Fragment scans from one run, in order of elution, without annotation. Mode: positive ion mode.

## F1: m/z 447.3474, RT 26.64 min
85.088: 20; 99.132: 14; 141.080: 76; 149.038: 7; 167.054: 3; 289.163: 92; 290.144: 3; 307.185: 40; 335.216: 3; 340.972: 3; 342.910: 4; 362.014: 3; 384.284: 5; 387.303: 9; 389.246: 6; 391.140: 4; 401.376: 2; 411.388: 3; 429.410: 24; 430.235: 12; 431.118: 100; 432.033: 3

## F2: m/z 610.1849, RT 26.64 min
147.066: 1; 149.045: 16; 167.055: 3; 221.084: 26; 225.043: 2; 239.094: 13; 266.999: 5; 268.978: 1; 281.051: 16; 285.009: 30; 299.061: 20; 326.965: 1; 341.017: 1; 344.975: 5; 355.069: 100; 373.078: 1; 400.984: 12; 415.036: 10; 418.994: 7; 425.324: 1; 489.058: 2

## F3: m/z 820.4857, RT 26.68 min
538.368: 6; 549.564: 7; 601.540: 8; 613.664: 5; 626.911: 19; 633.669: 12; 634.655: 20; 635.676: 100; 659.463: 6; 714.442: 13; 715.568: 5; 722.579: 8; 733.590: 19; 739.517: 6; 760.532: 13; 761.742: 13; 762.735: 8; 773.492: 79; 777.096: 5; 789.489: 99; 802.449: 71; 803.516: 22

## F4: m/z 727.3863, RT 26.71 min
370.211: 8; 399.201: 5; 454.374: 5; 537.453: 6; 587.290: 5; 597.448: 7; 607.476: 12; 629.622: 96; 640.459: 8; 645.457: 7; 651.528: 7; 653.442: 13; 654.412: 100; 657.945: 6; 668.832: 28; 669.435: 84; 670.285: 12; 671.291: 6; 682.471: 7; 683.999: 9; 709.530: 25; 710.270: 8

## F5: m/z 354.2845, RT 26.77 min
103.012: 100; 175.039: 69; 175.850: 1; 266.934: 8; 296.079: 1; 309.234: 6; 319.263: 1; 336.192: 11; 337.188: 36

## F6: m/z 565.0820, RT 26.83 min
255.190: 3; 283.227: 3; 341.324: 5; 371.124: 100; 371.897: 5; 419.512: 9; 447.484: 3; 449.402: 3; 461.463: 4; 474.258: 4; 477.181: 7; 489.504: 3; 493.929: 22; 504.889: 5; 505.681: 6; 507.548: 3; 509.622: 4; 519.323: 7; 529.413: 7; 546.582: 23; 547.530: 32; 548.494: 10

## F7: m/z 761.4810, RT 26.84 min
111.091: 2; 125.000: 2; 135.080: 14; 149.045: 1; 151.076: 1; 184.073: 100; 185.077: 12; 191.143: 17; 225.043: 1; 269.153: 9; 281.049: 1; 282.052: 1; 299.060: 2; 301.060: 1; 468.208: 3; 470.227: 10; 482.227: 20; 545.494: 1; 604.300: 40; 668.827: 1; 690.584: 1; 761.484: 6

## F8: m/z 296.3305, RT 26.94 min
162.196: 4; 163.157: 5; 167.158: 4; 170.214: 4; 180.232: 4; 202.118: 5; 208.020: 6; 218.108: 11; 222.151: 6; 224.232: 4; 233.118: 4; 236.131: 7; 237.180: 3; 237.991: 4; 242.188: 5; 251.040: 36; 251.828: 4; 254.105: 4; 260.192: 20; 267.305: 5; 278.197: 100; 279.119: 35

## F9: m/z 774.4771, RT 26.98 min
184.152: 13; 405.442: 4; 588.666: 7; 589.668: 45; 620.533: 4; 631.561: 6; 633.741: 15; 670.605: 5; 674.559: 26; 676.749: 6; 687.457: 8; 714.817: 20; 716.455: 8; 717.383: 6; 729.651: 6; 731.638: 6; 738.535: 11; 739.648: 10; 742.394: 5; 756.536: 100; 757.652: 9; 764.225: 5

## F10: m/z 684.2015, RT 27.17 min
147.065: 3; 149.045: 34; 160.847: 2; 167.055: 9; 207.032: 4; 221.084: 35; 223.065: 5; 225.042: 31; 239.094: 14; 267.000: 5; 281.051: 12; 285.009: 28; 299.061: 18; 313.172: 2; 341.017: 75; 342.998: 3; 355.069: 54; 359.028: 100; 400.985: 10; 418.995: 5; 429.087: 27; 475.004: 3

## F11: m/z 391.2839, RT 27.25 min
97.117: 8; 99.117: 11; 113.091: 64; 123.104: 14; 149.002: 93; 149.952: 42; 166.997: 16; 167.856: 6; 261.116: 20; 262.146: 18; 271.199: 5; 279.188: 57; 280.212: 100; 295.227: 11; 311.112: 8; 313.089: 12; 329.259: 18; 332.231: 7; 337.047: 8; 347.332: 19; 374.289: 55; 375.288: 14

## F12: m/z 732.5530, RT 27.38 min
183.989: 100; 185.034: 1; 407.128: 2; 507.729: 1; 546.551: 1; 547.262: 3; 550.121: 1; 559.950: 1; 589.389: 1; 591.640: 3; 596.964: 1; 605.518: 1; 631.316: 2; 634.494: 3; 648.214: 2; 675.470: 1; 687.418: 3; 689.427: 3; 714.498: 10; 715.592: 11

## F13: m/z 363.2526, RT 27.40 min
99.095: 30; 149.020: 20; 195.047: 4; 217.163: 2; 233.082: 3; 245.030: 3; 247.023: 100; 265.074: 16; 266.228: 3; 279.239: 2; 281.071: 5; 282.049: 3; 303.165: 8; 305.064: 2; 307.166: 8; 317.289: 4; 318.126: 3; 319.144: 3; 327.219: 3; 335.375: 2; 345.159: 29; 346.263: 5

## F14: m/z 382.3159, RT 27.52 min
95.125: 2; 103.052: 100; 151.048: 2; 175.068: 46; 198.181: 1; 203.105: 1; 276.161: 1; 284.214: 1; 305.186: 2; 307.191: 1; 308.154: 1; 309.320: 2; 319.230: 3; 321.667: 2; 322.350: 5; 323.391: 2; 327.140: 1; 337.337: 20; 338.211: 2; 347.226: 2; 364.265: 33; 365.340: 9

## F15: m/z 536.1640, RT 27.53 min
147.065: 6; 149.045: 73; 167.055: 14; 221.084: 13; 223.063: 8; 225.043: 8; 239.094: 6; 265.020: 1; 281.051: 80; 283.031: 3; 299.062: 100; 324.987: 2; 326.966: 10; 341.018: 10; 344.976: 32; 355.068: 3; 359.028: 14; 399.005: 2; 415.036: 20

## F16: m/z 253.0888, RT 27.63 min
123.159: 4; 127.092: 2; 141.058: 4; 151.039: 2; 155.143: 3; 165.128: 3; 169.043: 3; 170.832: 2; 175.089: 6; 177.016: 3; 179.172: 6; 183.180: 5; 189.018: 3; 193.020: 14; 194.982: 57; 196.131: 5; 207.183: 8; 210.016: 2; 211.077: 72; 217.225: 18; 235.124: 100; 236.155: 9

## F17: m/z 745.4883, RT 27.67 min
183.945: 4; 184.883: 3; 191.037: 61; 269.180: 3; 325.320: 3; 410.161: 16; 461.302: 4; 508.280: 4; 532.154: 36; 555.302: 6; 577.409: 3; 588.273: 24; 604.544: 5; 621.487: 3; 644.338: 88; 645.013: 4; 682.306: 4; 686.664: 3; 687.376: 3; 700.408: 100; 727.405: 16; 728.522: 9

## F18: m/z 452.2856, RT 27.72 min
137.124: 3; 191.197: 3; 207.067: 2; 220.257: 2; 222.093: 2; 240.200: 2; 254.204: 2; 309.196: 2; 320.144: 2; 331.371: 2; 378.413: 2; 389.317: 15; 391.911: 4; 406.204: 3; 407.281: 100; 408.453: 8; 416.331: 5; 417.388: 4; 423.871: 3; 433.696: 6; 434.472: 31; 435.503: 14

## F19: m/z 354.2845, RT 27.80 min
103.064: 100; 119.026: 1; 175.066: 68; 175.854: 2; 192.244: 1; 266.987: 6; 291.238: 1; 294.280: 1; 309.327: 5; 336.255: 9; 337.263: 36

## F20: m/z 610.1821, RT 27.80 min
147.065: 1; 149.045: 18; 167.055: 4; 221.084: 27; 225.043: 2; 239.094: 13; 266.998: 5; 281.051: 15; 285.009: 30; 299.061: 20; 311.294: 7; 326.965: 1; 339.038: 1; 344.976: 4; 355.069: 100; 400.985: 10; 415.037: 10; 418.995: 6; 425.324: 1; 489.048: 1

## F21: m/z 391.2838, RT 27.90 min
71.080: 17; 113.057: 33; 148.940: 99; 166.966: 22; 261.151: 21; 279.096: 100; 327.976: 2; 373.244: 9; 374.081: 2

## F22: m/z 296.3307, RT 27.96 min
137.120: 8; 138.021: 5; 149.169: 4; 164.149: 5; 165.154: 6; 218.222: 11; 222.167: 10; 236.172: 6; 238.113: 19; 239.137: 5; 240.065: 6; 242.121: 4; 251.184: 24; 252.184: 6; 252.968: 6; 254.203: 18; 260.315: 15; 261.193: 4; 266.158: 4; 278.173: 100; 279.185: 52; 280.065: 4

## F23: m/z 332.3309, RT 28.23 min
119.050: 66; 169.126: 12; 211.141: 5; 212.216: 94; 214.236: 21; 216.237: 3; 227.226: 7; 241.209: 5; 251.040: 8; 255.026: 6; 258.253: 3; 269.133: 29; 270.134: 4; 272.117: 6; 274.294: 4; 287.112: 100; 288.177: 3; 290.274: 38; 296.093: 7; 297.247: 7; 314.183: 32; 315.146: 26

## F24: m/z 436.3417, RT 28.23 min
98.984: 100; 100.112: 91; 123.116: 8; 149.023: 28; 207.111: 6; 234.843: 6; 251.048: 11; 312.706: 6; 375.869: 5; 407.774: 5

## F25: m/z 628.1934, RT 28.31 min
203.145: 4; 207.005: 7; 222.975: 29; 240.812: 4; 269.312: 13; 341.248: 100; 342.295: 22; 343.268: 4; 355.130: 15; 371.155: 84; 388.912: 8; 445.135: 29; 485.391: 4; 547.448: 4; 565.430: 9; 568.527: 5; 582.619: 5; 583.373: 7; 593.246: 29; 609.518: 8; 610.497: 11; 611.369: 16

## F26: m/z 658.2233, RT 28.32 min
207.004: 9; 207.992: 3; 208.990: 5; 222.982: 28; 223.990: 11; 225.045: 15; 299.022: 4; 355.036: 19; 356.007: 14; 357.020: 30; 371.050: 57; 372.068: 41; 373.046: 100; 391.195: 4; 431.194: 4; 445.156: 11; 446.144: 15; 447.113: 47; 579.185: 3; 594.208: 7; 595.134: 39; 640.358: 3

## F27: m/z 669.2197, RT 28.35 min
194.855: 16; 484.390: 80; 527.663: 16; 534.394: 15; 539.166: 19; 545.506: 15; 549.622: 22; 569.530: 22; 571.557: 100; 593.374: 22; 598.172: 23; 600.465: 15; 605.649: 37; 609.445: 17; 611.427: 44; 613.286: 28; 623.739: 22; 624.480: 25; 637.036: 28; 650.610: 22; 651.507: 37; 652.333: 23

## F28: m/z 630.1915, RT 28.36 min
207.130: 8; 223.089: 44; 224.078: 8; 225.026: 32; 341.225: 16; 342.292: 8; 345.379: 10; 356.153: 9; 357.061: 12; 371.105: 60; 372.065: 32; 373.122: 100; 445.213: 14; 446.270: 21; 447.121: 36; 500.022: 8; 549.428: 8; 569.455: 12; 572.302: 11; 595.042: 78; 612.622: 43; 613.563: 24

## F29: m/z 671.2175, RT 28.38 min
195.183: 23; 353.395: 11; 409.114: 12; 414.767: 13; 477.169: 11; 535.623: 17; 551.666: 26; 553.644: 11; 571.616: 11; 572.572: 13; 573.521: 100; 590.624: 15; 597.015: 34; 607.917: 18; 608.696: 11; 611.022: 16; 613.517: 48; 625.622: 19; 635.351: 19; 653.504: 75; 654.452: 62; 661.932: 13

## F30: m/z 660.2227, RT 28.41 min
206.997: 9; 208.984: 7; 222.939: 20; 223.927: 16; 225.060: 27; 226.035: 9; 226.968: 7; 356.110: 8; 357.053: 41; 358.019: 15; 359.031: 24; 371.034: 17; 372.111: 33; 373.050: 100; 374.047: 51; 375.033: 68; 447.112: 43; 448.096: 27; 449.132: 48; 596.111: 7; 597.081: 61; 642.574: 8

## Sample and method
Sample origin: Mus musculus
Mass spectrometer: LTQ Orbitrap Velos Pro
Preparation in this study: Lung homogenized in ammonium bicarbonate; MPLEx chloroform/methanol extraction, lipid (organic) phase analysed by LC-MS/MS on LTQ Orbitrap Velos Pro, positive mode.
Method: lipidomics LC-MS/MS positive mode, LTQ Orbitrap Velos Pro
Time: 1 days
Material: lung
Study: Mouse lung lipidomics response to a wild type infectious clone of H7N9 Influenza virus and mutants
